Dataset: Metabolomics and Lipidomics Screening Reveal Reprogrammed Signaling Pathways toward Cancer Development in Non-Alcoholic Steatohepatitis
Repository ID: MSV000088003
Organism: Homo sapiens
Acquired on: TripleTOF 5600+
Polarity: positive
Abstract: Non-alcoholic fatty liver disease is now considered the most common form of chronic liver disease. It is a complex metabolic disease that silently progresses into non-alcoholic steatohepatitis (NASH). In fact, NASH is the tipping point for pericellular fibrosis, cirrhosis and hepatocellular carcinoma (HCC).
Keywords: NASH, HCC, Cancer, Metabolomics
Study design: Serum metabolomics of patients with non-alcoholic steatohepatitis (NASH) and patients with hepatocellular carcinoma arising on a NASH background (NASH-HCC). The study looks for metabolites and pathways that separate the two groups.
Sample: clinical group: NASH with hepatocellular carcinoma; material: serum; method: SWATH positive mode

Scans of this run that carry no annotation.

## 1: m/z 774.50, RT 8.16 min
strong, over 15% at m/z 645.330, 752.313, 752.813, 752.959, 753.316, 753.460, 753.965, 754.454, 758.417, 759.841, 760.955, 761.462, 763.299, 771.317.

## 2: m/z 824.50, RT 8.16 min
strong, over 15% at m/z 645.332, 808.498, 808.837, 809.336, 809.841, 810.342, 816.491, 819.831, 820.331.
weak, up to 15% at m/z 759.841, 809.499, 810.511, 816.997, 817.502.

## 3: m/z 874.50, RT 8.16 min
strong, over 15% at m/z 854.476, 855.475, 860.024, 860.502, 861.505, 862.506, 863.539, 864.035, 864.527, 865.043, 868.769, 871.021, 872.034, 872.531.

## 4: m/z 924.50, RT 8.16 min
strong, over 15% at m/z 901.990, 902.497, 903.010, 903.508, 904.538, 905.546, 910.503, 911.008, 917.518, 918.539, 919.568, 920.551, 921.058, 921.550.

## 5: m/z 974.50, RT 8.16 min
strong, over 15% at m/z 908.570, 919.544, 947.048, 952.555, 953.553, 954.201, 958.535, 959.548, 960.517, 961.522, 965.563, 966.050, 971.543, 972.535.

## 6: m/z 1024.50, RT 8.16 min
strong, over 15% at m/z 983.598, 1001.564, 1002.594, 1003.598, 1005.576, 1006.086, 1013.137, 1014.088, 1015.570, 1016.566, 1017.603, 1018.617, 1020.518, 1021.542.

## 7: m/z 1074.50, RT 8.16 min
strong, over 15% at m/z 1052.590, 1054.637, 1055.624, 1056.609, 1057.610, 1058.490, 1058.590, 1059.586, 1061.310, 1064.529, 1066.116, 1066.647, 1070.632, 1071.647.

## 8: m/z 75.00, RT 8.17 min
strong, over 15% at m/z 59.051, 69.046.
weak, up to 15% at m/z 53.004, 53.039, 56.049, 60.044, 60.082, 61.040.

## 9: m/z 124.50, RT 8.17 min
strong, over 15% at m/z 58.065, 59.073, 65.039, 118.087.
weak, up to 15% at m/z 59.051, 67.054, 70.065, 72.081, 73.066, 77.040, 79.053, 91.054, 120.082, 121.028.

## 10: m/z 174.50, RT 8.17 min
strong, over 15% at m/z 70.063, 86.093, 128.049, 130.084, 135.043, 135.097, 145.067, 149.020, 159.079, 161.100, 162.112, 163.035, 170.094, 172.098.

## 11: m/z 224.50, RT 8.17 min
strong, over 15% at m/z 91.053, 93.069, 129.070, 146.064, 149.023, 155.070, 158.028, 159.066, 165.055, 205.161, 206.161, 214.086, 219.177, 220.181.

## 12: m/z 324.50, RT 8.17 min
strong, over 15% at m/z 231.056, 288.150, 314.130, 315.134.
weak, up to 15% at m/z 89.060, 133.088, 203.059, 232.060, 245.106, 273.125, 289.155, 294.170, 301.146, 317.127.

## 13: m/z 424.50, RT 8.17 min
strong, over 15% at m/z 149.032, 318.065, 329.037, 350.090, 352.051, 362.052, 384.079, 394.082, 396.045, 405.757, 406.063, 409.186, 410.123, 415.264.

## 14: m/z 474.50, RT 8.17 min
strong, over 15% at m/z 133.086, 341.017, 369.124, 422.035, 429.087, 445.120, 446.121, 453.204, 459.281, 460.284, 461.294, 466.028, 467.194, 472.271.

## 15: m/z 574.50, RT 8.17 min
strong, over 15% at m/z 396.045, 543.304, 544.308, 553.245, 555.243, 556.250, 557.250, 560.330, 561.335, 565.286, 566.288, 569.223, 571.229.
weak, up to 15% at m/z 570.224.

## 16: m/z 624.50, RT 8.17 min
strong, over 15% at m/z 587.327, 588.330, 604.353, 605.356, 606.356, 609.308, 610.315.
weak, up to 15% at m/z 89.060, 133.086, 155.070, 177.112, 589.332, 610.182, 611.313.

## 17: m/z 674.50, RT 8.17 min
strong, over 15% at m/z 641.892, 642.397, 649.891, 650.391, 650.889, 653.384, 654.370, 655.404, 660.880, 669.307, 670.310, 671.310, 671.874, 672.365.

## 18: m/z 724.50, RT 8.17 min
strong, over 15% at m/z 445.251, 574.289, 645.332, 646.334, 697.429, 697.924, 698.421, 699.436, 700.442, 705.432, 705.930, 706.428, 721.422, 722.421.

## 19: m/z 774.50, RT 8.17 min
strong, over 15% at m/z 645.330, 752.307, 752.808, 752.965, 753.311, 753.459, 753.952, 755.325, 759.835, 760.336, 760.957, 761.455, 763.297, 771.319.

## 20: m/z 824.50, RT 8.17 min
strong, over 15% at m/z 645.340, 808.498, 808.838, 809.339, 809.839, 810.336, 816.496, 816.992, 819.393, 819.825, 820.327.
weak, up to 15% at m/z 809.515, 810.513, 817.500.

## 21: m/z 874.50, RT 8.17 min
strong, over 15% at m/z 854.466, 854.968, 856.981, 862.503, 863.015, 863.431, 863.522, 864.029, 864.521, 865.041, 865.523, 871.537, 872.026, 872.531.

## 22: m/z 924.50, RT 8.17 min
strong, over 15% at m/z 901.998, 902.515, 902.994, 903.511, 905.533, 907.563, 910.004, 910.505, 911.502, 919.074, 919.557, 920.061, 920.537, 921.566.

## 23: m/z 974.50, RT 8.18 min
strong, over 15% at m/z 919.580, 938.531, 951.067, 951.524, 953.528, 954.541, 957.540, 958.034, 959.547, 960.566, 965.540, 966.505, 967.548, 971.554.

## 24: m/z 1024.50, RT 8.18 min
strong, over 15% at m/z 1002.513, 1003.577, 1005.583, 1006.529, 1007.470, 1008.532, 1012.603, 1013.570, 1016.583, 1017.593, 1019.611, 1020.530, 1021.047, 1021.569.

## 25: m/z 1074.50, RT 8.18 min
strong, over 15% at m/z 488.005, 1038.575, 1054.642, 1055.606, 1056.604, 1057.584, 1058.606, 1060.617, 1064.638, 1068.669, 1069.405, 1070.633, 1071.605, 1072.649.

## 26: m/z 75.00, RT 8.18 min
strong, over 15% at m/z 59.050, 61.039, 69.046.
weak, up to 15% at m/z 51.023, 53.037, 55.054, 56.051, 60.049, 60.081, 70.065, 73.062.

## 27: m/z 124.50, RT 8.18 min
strong, over 15% at m/z 58.064, 59.048, 65.038, 118.086.
weak, up to 15% at m/z 56.047, 59.071, 70.064, 72.080, 73.066, 77.037, 79.053, 93.060, 119.089, 121.028.

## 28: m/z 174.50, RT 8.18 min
strong, over 15% at m/z 55.053, 70.063, 77.038, 79.053, 84.958, 86.093, 91.052, 116.065, 117.060, 128.054, 135.042, 149.023, 162.111, 163.043.

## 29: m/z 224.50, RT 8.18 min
strong, over 15% at m/z 77.038, 91.054, 93.071, 149.025, 159.067, 165.056, 177.060, 205.161, 206.163, 211.145, 217.111, 219.178, 220.183, 222.118.

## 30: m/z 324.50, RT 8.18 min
strong, over 15% at m/z 231.058, 245.112, 273.124, 288.150, 314.133, 315.135.
weak, up to 15% at m/z 133.086, 227.121, 228.110, 246.116, 255.117, 274.114, 287.142, 316.134.

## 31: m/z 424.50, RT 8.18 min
strong, over 15% at m/z 133.085, 138.012, 149.031, 227.048, 285.063, 318.065, 350.092, 351.015, 384.082, 394.082, 396.043, 406.062, 409.178, 415.260.

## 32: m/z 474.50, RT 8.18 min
strong, over 15% at m/z 133.087, 147.068, 341.018, 342.021, 422.041, 429.093, 445.121, 446.121, 447.123, 454.289, 459.287, 460.284, 461.298, 466.029.

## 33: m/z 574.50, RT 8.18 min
strong, over 15% at m/z 396.046, 543.303, 544.308, 553.247, 555.243, 556.244, 557.250, 560.330, 561.337, 565.286, 565.357, 566.290, 569.224, 571.245.

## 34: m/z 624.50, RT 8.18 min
strong, over 15% at m/z 587.328, 588.333, 604.353, 605.358, 606.362, 609.311, 610.316.
weak, up to 15% at m/z 133.086, 155.070, 177.112, 589.334, 610.180, 611.312, 618.333.

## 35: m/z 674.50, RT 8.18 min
strong, over 15% at m/z 641.901, 649.896, 650.401, 650.893, 653.325, 654.349, 656.409, 660.876, 661.381, 663.401, 669.314, 670.313, 671.325, 672.354.

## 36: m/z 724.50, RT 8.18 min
strong, over 15% at m/z 445.258, 574.296, 645.339, 646.336, 697.426, 697.933, 699.440, 705.432, 705.926, 706.428, 708.412, 716.411, 721.430, 722.430.

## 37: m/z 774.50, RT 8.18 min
strong, over 15% at m/z 645.333, 752.317, 752.817, 752.967, 753.318, 753.471, 753.972, 754.458, 755.328, 759.430, 759.848, 760.349, 760.967, 761.472.

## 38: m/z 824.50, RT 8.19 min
strong, over 15% at m/z 645.328, 808.499, 808.836, 808.997, 809.338, 809.837, 810.338, 810.502, 816.492, 817.005, 817.488, 819.822, 820.330.
weak, up to 15% at m/z 819.405.

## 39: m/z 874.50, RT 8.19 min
strong, over 15% at m/z 854.472, 855.477, 863.020, 863.521, 864.035, 864.472, 864.530, 865.033, 865.525, 871.028, 871.526, 872.031, 872.530, 874.490.

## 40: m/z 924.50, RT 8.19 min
strong, over 15% at m/z 901.472, 901.997, 902.493, 903.513, 907.560, 908.537, 911.507, 914.527, 915.057, 919.573, 920.075, 920.560, 921.061, 921.558.

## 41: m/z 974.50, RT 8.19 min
strong, over 15% at m/z 950.579, 951.011, 953.561, 954.562, 956.516, 958.541, 959.054, 959.552, 960.544, 961.523, 962.561, 967.049, 969.545, 971.573.

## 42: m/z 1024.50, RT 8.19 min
strong, over 15% at m/z 1001.088, 1001.533, 1001.613, 1002.568, 1004.575, 1005.570, 1006.560, 1013.047, 1013.587, 1015.546, 1018.615, 1021.614, 1021.856, 1022.521.

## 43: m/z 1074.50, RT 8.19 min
strong, over 15% at m/z 1052.930, 1053.113, 1054.627, 1055.623, 1056.605, 1057.590, 1058.115, 1058.608, 1061.720, 1068.610, 1069.108, 1070.635, 1071.610, 1072.601.

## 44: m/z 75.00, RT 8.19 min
strong, over 15% at m/z 59.049, 60.082, 61.037, 69.045.
weak, up to 15% at m/z 53.002, 55.053, 60.046, 65.038, 72.079, 73.063.

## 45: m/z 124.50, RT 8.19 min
strong, over 15% at m/z 58.064, 59.048, 59.072, 118.086.
weak, up to 15% at m/z 55.053, 65.038, 70.064, 73.063, 77.037, 79.053, 81.067, 109.011, 119.087, 121.028.

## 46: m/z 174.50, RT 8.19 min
strong, over 15% at m/z 70.066, 86.097, 91.054, 103.040, 120.083, 130.083, 132.090, 135.045, 146.057, 149.023, 153.069, 159.080, 162.113, 163.040.

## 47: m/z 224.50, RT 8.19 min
strong, over 15% at m/z 77.040, 86.098, 91.054, 93.070, 117.066, 134.060, 149.024, 152.067, 159.067, 165.057, 203.145, 205.159, 206.166, 220.188.

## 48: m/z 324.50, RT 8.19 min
strong, over 15% at m/z 227.118, 228.107, 231.056, 245.115, 255.110, 273.122, 274.114, 287.137, 288.147, 314.130, 315.134, 316.137.
weak, up to 15% at m/z 214.109, 256.103.

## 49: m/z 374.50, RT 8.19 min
strong, over 15% at m/z 133.085, 149.022, 266.999, 294.051, 314.130, 332.141, 342.093, 354.125, 355.072, 357.060, 369.139, 370.098, 371.100, 372.105.

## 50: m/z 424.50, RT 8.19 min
strong, over 15% at m/z 133.086, 138.012, 149.034, 285.068, 318.065, 329.041, 350.089, 351.019, 352.050, 362.054, 384.082, 396.045, 406.064, 421.154.

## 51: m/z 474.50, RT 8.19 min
strong, over 15% at m/z 133.088, 147.065, 341.020, 366.997, 422.039, 445.121, 445.284, 447.119, 454.295, 459.284, 460.279, 461.298, 466.029, 472.037.

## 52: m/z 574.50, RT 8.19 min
strong, over 15% at m/z 396.046, 543.302, 544.304, 547.331, 553.246, 555.244, 556.246, 557.241, 560.327, 561.334, 564.357, 565.283, 565.357, 569.219.

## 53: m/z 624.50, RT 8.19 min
strong, over 15% at m/z 587.328, 588.332, 604.353, 605.358, 606.359, 609.312, 610.320.
weak, up to 15% at m/z 89.061, 133.086, 177.112, 589.335, 610.182, 611.185, 620.891.

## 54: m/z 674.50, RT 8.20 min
strong, over 15% at m/z 641.894, 642.392, 650.389, 650.888, 652.877, 653.342, 655.408, 656.397, 661.386, 664.379, 668.393, 669.311, 670.313, 671.325.

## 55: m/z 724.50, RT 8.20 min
strong, over 15% at m/z 445.255, 574.298, 645.341, 646.334, 697.441, 697.934, 700.453, 705.432, 705.932, 706.419, 708.419, 716.417, 721.430, 722.437.

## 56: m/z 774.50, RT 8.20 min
strong, over 15% at m/z 645.336, 752.314, 752.814, 752.967, 753.468, 753.973, 759.420, 759.854, 760.349, 760.963, 761.466, 761.967, 763.302, 768.434.

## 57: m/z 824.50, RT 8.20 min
strong, over 15% at m/z 807.482, 808.500, 808.834, 808.994, 809.340, 809.840, 810.334, 810.509, 816.492, 816.997, 817.495, 819.397, 819.827, 820.327.

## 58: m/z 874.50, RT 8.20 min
strong, over 15% at m/z 855.974, 856.487, 860.496, 863.506, 864.028, 864.527, 865.031, 865.518, 868.494, 869.493, 871.025, 871.527, 872.021, 872.522.

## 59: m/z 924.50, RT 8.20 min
strong, over 15% at m/z 892.515, 902.012, 902.515, 903.002, 903.498, 905.538, 910.505, 910.991, 913.557, 918.562, 919.570, 920.064, 920.558, 921.571.

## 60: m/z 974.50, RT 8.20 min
strong, over 15% at m/z 951.048, 954.512, 957.533, 958.053, 958.561, 959.549, 960.543, 961.574, 965.536, 966.504, 967.043, 967.559, 969.584, 971.512.

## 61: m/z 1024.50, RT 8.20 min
strong, over 15% at m/z 975.101, 1002.568, 1003.570, 1004.570, 1005.576, 1006.595, 1007.091, 1008.533, 1013.568, 1014.569, 1016.593, 1017.554, 1021.526, 1021.568.

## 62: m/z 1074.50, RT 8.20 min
strong, over 15% at m/z 1052.604, 1053.138, 1054.623, 1055.570, 1056.579, 1057.591, 1058.607, 1060.328, 1061.328, 1061.596, 1070.604, 1071.619, 1072.556, 1072.605.

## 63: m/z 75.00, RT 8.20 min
strong, over 15% at m/z 59.048, 61.037, 69.043.
weak, up to 15% at m/z 53.001, 53.039, 56.049, 58.864, 60.050, 70.064, 73.064.

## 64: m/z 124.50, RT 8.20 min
strong, over 15% at m/z 58.064, 59.071, 73.064, 91.052, 118.086.
weak, up to 15% at m/z 59.049, 65.037, 70.065, 72.081, 107.071, 109.010, 114.088, 116.067, 121.029.

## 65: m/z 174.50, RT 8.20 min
strong, over 15% at m/z 65.039, 81.070, 91.055, 105.071, 107.048, 115.058, 135.044, 146.060, 149.024, 157.097, 160.097, 162.114, 163.119, 170.096.

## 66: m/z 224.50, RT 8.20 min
strong, over 15% at m/z 93.068, 129.069, 145.103, 146.063, 149.023, 159.065, 165.056, 177.055, 204.136, 205.157, 206.165, 211.143, 217.108, 220.181.

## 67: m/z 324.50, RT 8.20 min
strong, over 15% at m/z 227.116, 228.102, 231.055, 255.112, 273.122, 274.115, 287.137, 288.143, 314.129, 315.133, 316.136.
weak, up to 15% at m/z 214.103, 245.124, 256.104.

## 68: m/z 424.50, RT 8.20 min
strong, over 15% at m/z 133.086, 138.013, 149.036, 227.051, 318.067, 350.099, 351.022, 352.059, 362.055, 384.081, 396.048, 405.764, 406.063, 409.187.

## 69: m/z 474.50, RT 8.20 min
strong, over 15% at m/z 133.088, 341.020, 422.041, 429.093, 445.120, 451.056, 453.207, 459.279, 460.287, 461.297, 462.163, 466.029, 467.028, 468.030.

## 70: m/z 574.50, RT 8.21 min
strong, over 15% at m/z 133.086, 177.113, 543.304, 547.334, 548.340, 555.245, 560.329, 564.359, 565.360, 566.361, 569.315.
weak, up to 15% at m/z 89.059, 561.333, 570.320.

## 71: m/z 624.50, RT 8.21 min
strong, over 15% at m/z 587.327, 588.333, 604.352, 605.358, 606.360, 609.309, 610.316.
weak, up to 15% at m/z 133.085, 355.070, 589.334, 610.182, 611.319, 618.336, 619.341.

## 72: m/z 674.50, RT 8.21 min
strong, over 15% at m/z 641.898, 650.395, 651.396, 653.373, 654.390, 655.409, 656.403, 657.288, 659.314, 660.395, 660.883, 664.385, 669.310, 670.316.

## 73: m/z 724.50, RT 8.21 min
strong, over 15% at m/z 445.251, 574.290, 645.332, 646.329, 697.429, 697.930, 699.439, 700.440, 705.421, 705.927, 706.419, 716.408, 721.420, 722.419.

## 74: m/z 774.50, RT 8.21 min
strong, over 15% at m/z 752.319, 752.460, 752.816, 752.969, 753.321, 753.467, 753.967, 754.469, 758.418, 760.357, 760.966, 761.465, 761.969, 772.449.

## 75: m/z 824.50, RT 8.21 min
strong, over 15% at m/z 808.502, 808.838, 809.000, 809.339, 809.496, 809.841, 810.513, 811.513, 816.495, 817.005, 817.504, 819.396, 819.827, 820.333.

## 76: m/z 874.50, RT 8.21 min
strong, over 15% at m/z 577.518, 855.453, 858.268, 858.495, 860.506, 862.509, 863.008, 863.509, 864.032, 864.545, 865.026, 865.519, 872.030, 872.522.

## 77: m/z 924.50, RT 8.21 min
strong, over 15% at m/z 901.514, 902.010, 902.509, 903.011, 903.512, 904.523, 905.542, 910.509, 911.503, 915.534, 919.566, 920.065, 920.571, 921.555.

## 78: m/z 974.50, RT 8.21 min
strong, over 15% at m/z 950.575, 953.518, 957.528, 958.029, 958.527, 959.036, 959.546, 960.553, 961.574, 965.525, 969.559, 970.559, 971.543, 972.560.

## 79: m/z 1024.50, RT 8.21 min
strong, over 15% at m/z 983.592, 1001.538, 1002.580, 1003.516, 1005.584, 1011.935, 1013.569, 1015.089, 1015.548, 1016.591, 1018.635, 1019.646, 1020.524, 1021.532.

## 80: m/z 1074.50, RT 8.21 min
strong, over 15% at m/z 1049.604, 1053.132, 1054.610, 1056.594, 1056.662, 1057.571, 1060.608, 1061.319, 1061.567, 1065.105, 1068.612, 1070.615, 1071.580, 1071.641.

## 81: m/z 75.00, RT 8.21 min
strong, over 15% at m/z 59.048, 69.044.
weak, up to 15% at m/z 53.000, 53.035, 55.056, 60.044, 60.077, 61.028, 61.040, 70.065, 72.079.

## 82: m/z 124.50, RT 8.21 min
strong, over 15% at m/z 58.066, 59.073, 65.038, 118.086.
weak, up to 15% at m/z 59.049, 70.065, 73.065, 77.040, 91.056, 92.055, 117.062, 119.088, 120.082, 121.029.

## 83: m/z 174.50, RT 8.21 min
strong, over 15% at m/z 73.065, 84.959, 86.099, 91.053, 107.046, 117.065, 132.102, 135.044, 135.092, 149.025, 157.091, 162.113, 163.040, 170.104.

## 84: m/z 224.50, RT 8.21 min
strong, over 15% at m/z 91.054, 93.069, 125.057, 129.066, 149.023, 159.064, 162.082, 165.052, 205.158, 210.105, 211.143, 214.094, 217.108, 222.114.

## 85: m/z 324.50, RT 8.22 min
strong, over 15% at m/z 227.120, 228.105, 255.115, 273.125, 274.118, 287.141, 314.132, 315.137, 316.139.
weak, up to 15% at m/z 231.057, 245.127, 256.107, 275.113, 288.143.

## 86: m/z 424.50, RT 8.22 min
strong, over 15% at m/z 138.012, 149.032, 227.046, 318.066, 350.092, 351.020, 352.047, 353.056, 362.057, 384.079, 396.046, 405.759, 406.062, 415.261.

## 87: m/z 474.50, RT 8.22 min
strong, over 15% at m/z 133.084, 147.064, 341.017, 366.990, 422.033, 429.086, 445.117, 446.127, 455.254, 459.276, 460.278, 461.290, 466.028, 468.025.

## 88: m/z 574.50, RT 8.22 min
strong, over 15% at m/z 133.086, 177.112, 543.302, 547.333, 548.334, 555.241, 560.330, 564.357, 565.361, 566.365, 569.317, 570.322.
weak, up to 15% at m/z 89.059, 549.336.

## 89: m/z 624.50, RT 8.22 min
strong, over 15% at m/z 133.087, 587.331, 588.334, 604.355, 605.360, 609.312, 610.317.
weak, up to 15% at m/z 89.060, 155.072, 177.113, 355.070, 589.333, 606.361, 611.319.

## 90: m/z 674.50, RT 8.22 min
strong, over 15% at m/z 641.895, 642.400, 649.897, 650.401, 650.741, 653.373, 655.409, 656.405, 659.337, 660.886, 661.382, 664.390, 669.304, 670.312.

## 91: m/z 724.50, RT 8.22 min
strong, over 15% at m/z 445.248, 574.297, 645.333, 646.334, 697.424, 697.934, 699.431, 705.424, 705.931, 706.427, 708.420, 716.400, 721.422, 722.421.
